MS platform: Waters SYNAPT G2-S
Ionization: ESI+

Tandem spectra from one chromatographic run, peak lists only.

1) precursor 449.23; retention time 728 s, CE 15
449.24 [636]
389.18 [638]
388.19 [457]
388.18 [999]
387.69 [311]
387.19 [922]
327.28 [246]
318.39 [223]
307.54 [218]
294.27 [339]
286.10 [227]
276.21 [376]
257.14 [274]
222.15 [839]
164.11 [227]
149.12 [218]
136.11 [246]
102.74 [218]

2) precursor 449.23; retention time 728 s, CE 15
449.23 [441]
404.18 [218]
390.19 [141]
390.18 [116]
388.20 [101]
388.19 [226]
388.18 [999]
387.20 [123]
387.19 [398]
379.25 [118]
268.54 [157]
268.15 [152]
249.16 [170]
222.15 [495]
165.09 [329]
164.11 [116]
109.04 [105]
94.07 [100]

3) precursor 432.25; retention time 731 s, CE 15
432.25 [999]
432.20 [70]
389.19 [74]
389.18 [93]
388.20 [72]
388.18 [477]
387.20 [825]
358.90 [57]
268.15 [55]
249.16 [155]
223.15 [66]
222.15 [347]
221.17 [58]
206.12 [62]
165.09 [116]
164.11 [103]
136.11 [130]
103.12 [117]

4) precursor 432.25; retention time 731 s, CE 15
432.25 [740]
432.25 [356]
432.22 [160]
432.20 [194]
389.18 [176]
388.20 [261]
388.18 [640]
387.20 [999]
268.18 [94]
250.14 [120]
249.16 [321]
222.15 [663]
193.13 [86]
165.09 [167]
163.12 [86]
137.10 [98]
136.11 [109]
103.12 [179]

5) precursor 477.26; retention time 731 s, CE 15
477.26 [999]
433.27 [32]
433.21 [105]
432.20 [426]
418.19 [67]
414.19 [64]
336.20 [32]
295.17 [45]
294.17 [140]
266.17 [55]
248.17 [36]
192.22 [45]
190.46 [40]
163.11 [39]
110.81 [47]
94.17 [42]
90.48 [35]
74.23 [33]

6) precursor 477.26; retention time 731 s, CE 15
477.26 [999]
433.21 [124]
432.21 [413]
432.20 [393]
418.19 [66]
415.20 [47]
386.20 [66]
312.18 [67]
295.18 [49]
294.17 [202]
294.17 [114]
280.15 [52]
276.16 [44]
248.16 [74]
206.12 [46]
191.11 [49]
166.09 [46]
163.11 [41]

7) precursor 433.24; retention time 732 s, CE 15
433.25 [441]
433.24 [999]
433.21 [93]
390.17 [91]
389.19 [339]
388.20 [331]
388.18 [455]
388.17 [197]
387.20 [273]
387.19 [179]
242.09 [85]
222.15 [383]
221.17 [96]
165.09 [117]
137.07 [92]
136.11 [85]
123.05 [76]
86.10 [143]

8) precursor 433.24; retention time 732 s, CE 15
433.26 [351]
433.24 [999]
389.18 [225]
388.18 [453]
387.20 [309]
267.17 [85]
249.16 [75]
223.15 [100]
222.15 [401]
194.12 [82]
165.09 [127]
164.11 [117]
138.09 [177]
136.11 [159]
124.92 [74]
113.08 [89]
97.10 [128]
86.10 [78]

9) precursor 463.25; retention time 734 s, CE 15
463.25 [999]
419.19 [63]
418.19 [363]
400.18 [60]
384.55 [111]
382.23 [69]
377.75 [71]
356.38 [91]
286.72 [57]
250.60 [69]
206.16 [104]
177.09 [96]
154.46 [141]
116.38 [64]
107.05 [60]
101.25 [64]
86.45 [65]
76.75 [60]

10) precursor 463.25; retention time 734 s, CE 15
463.25 [999]
463.24 [492]
463.22 [98]
456.41 [112]
420.19 [172]
419.20 [175]
418.19 [558]
418.19 [776]
400.18 [260]
390.29 [94]
386.20 [119]
372.18 [121]
280.15 [280]
234.15 [211]
199.08 [94]
138.09 [117]
108.08 [98]
93.07 [197]

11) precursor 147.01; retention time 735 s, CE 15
144.21 [293]
130.73 [868]
122.20 [999]
117.43 [242]
117.11 [303]
106.87 [333]
92.86 [192]
91.51 [321]
86.62 [363]
81.55 [343]
79.54 [192]
76.55 [222]
74.36 [201]
67.60 [222]
66.56 [230]
65.48 [411]
59.96 [241]
52.14 [351]

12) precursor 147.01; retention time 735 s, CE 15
135.06 [400]
72.69 [999]

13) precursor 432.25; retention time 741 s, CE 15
432.25 [999]
432.21 [124]
390.18 [82]
389.21 [100]
389.18 [160]
388.20 [142]
388.18 [653]
387.19 [777]
249.16 [125]
242.08 [65]
222.15 [322]
194.12 [80]
182.13 [76]
165.09 [236]
164.11 [66]
153.26 [84]
103.12 [208]
60.87 [65]

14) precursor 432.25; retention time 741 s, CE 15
432.25 [701]
432.25 [374]
389.19 [191]
388.20 [277]
388.18 [416]
387.20 [999]
250.14 [98]
249.16 [213]
223.15 [83]
222.15 [549]
199.04 [86]
166.09 [123]
165.09 [224]
164.11 [138]
137.07 [97]
124.04 [99]
103.13 [142]
86.10 [193]

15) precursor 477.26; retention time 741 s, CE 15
477.28 [48]
477.26 [999]
460.84 [44]
433.21 [188]
432.21 [410]
414.19 [48]
312.18 [42]
294.17 [101]
276.16 [60]
266.18 [56]
263.66 [36]
163.11 [65]
140.07 [44]
112.08 [42]
107.09 [32]
105.07 [35]
54.93 [40]
51.23 [42]

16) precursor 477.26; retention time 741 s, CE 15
477.26 [999]
434.20 [47]
433.21 [73]
433.20 [100]
432.21 [488]
415.20 [30]
414.20 [134]
386.20 [87]
312.18 [41]
294.18 [39]
294.17 [92]
266.18 [72]
263.15 [33]
208.13 [54]
191.11 [49]
175.12 [32]
135.12 [32]
51.56 [33]

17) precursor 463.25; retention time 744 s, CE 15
463.26 [156]
463.25 [999]
419.20 [88]
419.19 [79]
418.19 [960]
400.18 [84]
373.34 [110]
372.19 [133]
360.09 [79]
340.96 [75]
322.05 [105]
281.16 [102]
280.15 [228]
177.09 [149]
173.55 [75]
91.06 [79]
53.30 [75]
53.18 [90]

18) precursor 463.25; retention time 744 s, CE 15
463.25 [999]
419.19 [104]
418.19 [366]
418.19 [182]
400.18 [72]
376.13 [58]
354.90 [59]
298.17 [97]
280.16 [332]
252.16 [76]
224.12 [69]
194.12 [79]
185.07 [50]
150.10 [60]
131.09 [52]
124.08 [56]
105.07 [57]
62.46 [56]

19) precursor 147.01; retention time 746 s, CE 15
130.04 [629]
123.84 [721]
115.20 [777]
112.21 [351]
110.91 [370]
107.06 [351]
99.43 [740]
94.76 [629]
85.12 [462]
76.71 [530]
75.16 [518]
73.39 [999]
68.22 [555]
66.39 [740]
62.66 [500]
61.70 [444]
60.86 [629]
53.77 [351]

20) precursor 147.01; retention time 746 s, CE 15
140.14 [999]
101.96 [999]
87.67 [739]
75.75 [906]

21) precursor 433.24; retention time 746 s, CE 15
433.26 [365]
433.24 [999]
389.19 [123]
389.18 [131]
388.20 [509]
388.18 [660]
387.19 [647]
357.86 [78]
329.17 [77]
249.16 [299]
222.15 [510]
221.87 [142]
215.43 [98]
182.13 [73]
137.07 [128]
123.04 [73]
103.12 [211]
90.35 [72]

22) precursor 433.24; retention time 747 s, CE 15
433.26 [346]
433.24 [999]
390.20 [124]
389.19 [159]
389.18 [283]
388.20 [245]
388.18 [742]
387.19 [373]
346.39 [84]
290.49 [91]
249.16 [148]
222.15 [565]
193.13 [102]
165.09 [142]
164.11 [126]
137.07 [163]
121.10 [89]
103.12 [202]

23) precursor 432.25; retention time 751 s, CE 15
432.25 [999]
432.21 [83]
398.47 [78]
389.18 [162]
388.20 [185]
388.18 [451]
387.19 [692]
267.17 [109]
249.16 [312]
242.08 [109]
222.15 [269]
148.11 [67]
137.10 [86]
137.07 [73]
136.11 [65]
123.04 [68]
103.12 [123]
86.10 [68]

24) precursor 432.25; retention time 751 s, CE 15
432.25 [999]
388.20 [147]
388.18 [480]
387.19 [895]
294.22 [59]
268.18 [73]
267.17 [72]
249.16 [85]
222.15 [330]
221.17 [144]
194.16 [78]
165.09 [122]
137.07 [61]
136.11 [229]
123.05 [68]
103.12 [64]
97.10 [112]
86.10 [64]

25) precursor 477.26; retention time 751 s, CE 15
477.29 [28]
477.26 [999]
433.21 [57]
432.21 [270]
420.71 [27]
414.20 [30]
414.19 [37]
386.20 [56]
331.27 [40]
294.17 [117]
294.16 [26]
276.16 [57]
265.19 [29]
191.11 [27]
163.11 [37]
145.10 [37]
84.73 [38]
53.20 [28]

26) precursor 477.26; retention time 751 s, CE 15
477.26 [999]
433.21 [146]
432.21 [544]
414.19 [115]
414.19 [34]
408.20 [35]
386.21 [42]
386.19 [40]
350.54 [37]
295.17 [118]
294.17 [330]
266.18 [48]
249.17 [39]
248.16 [37]
219.10 [33]
206.15 [35]
163.11 [53]
145.10 [41]

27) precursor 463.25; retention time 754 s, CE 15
463.25 [999]
447.80 [72]
436.62 [55]
419.19 [115]
418.19 [409]
400.18 [147]
376.74 [58]
363.20 [69]
321.78 [61]
280.15 [138]
252.16 [51]
234.15 [54]
178.12 [89]
149.10 [54]
128.35 [53]
111.08 [54]
87.56 [64]
81.07 [55]

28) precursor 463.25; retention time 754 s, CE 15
463.25 [999]
442.15 [69]
435.65 [72]
420.19 [78]
419.20 [83]
418.19 [608]
411.23 [105]
400.18 [165]
340.62 [69]
325.21 [74]
298.16 [116]
281.16 [74]
280.16 [259]
253.16 [59]
177.09 [69]
149.10 [88]
107.09 [70]
86.10 [68]

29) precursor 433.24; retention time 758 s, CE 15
433.24 [999]
433.21 [55]
418.68 [58]
390.19 [78]
389.18 [147]
388.20 [259]
388.18 [428]
387.20 [152]
387.20 [514]
330.67 [53]
268.16 [60]
267.83 [59]
250.15 [60]
249.16 [125]
223.15 [105]
222.15 [290]
165.09 [76]
136.11 [66]

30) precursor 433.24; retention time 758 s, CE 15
433.27 [59]
433.25 [200]
433.24 [999]
390.19 [98]
389.18 [140]
388.20 [209]
388.18 [390]
388.17 [154]
387.19 [342]
222.15 [516]
221.17 [69]
193.14 [135]
165.09 [114]
138.09 [60]
137.10 [75]
103.12 [122]
97.10 [67]
93.07 [85]
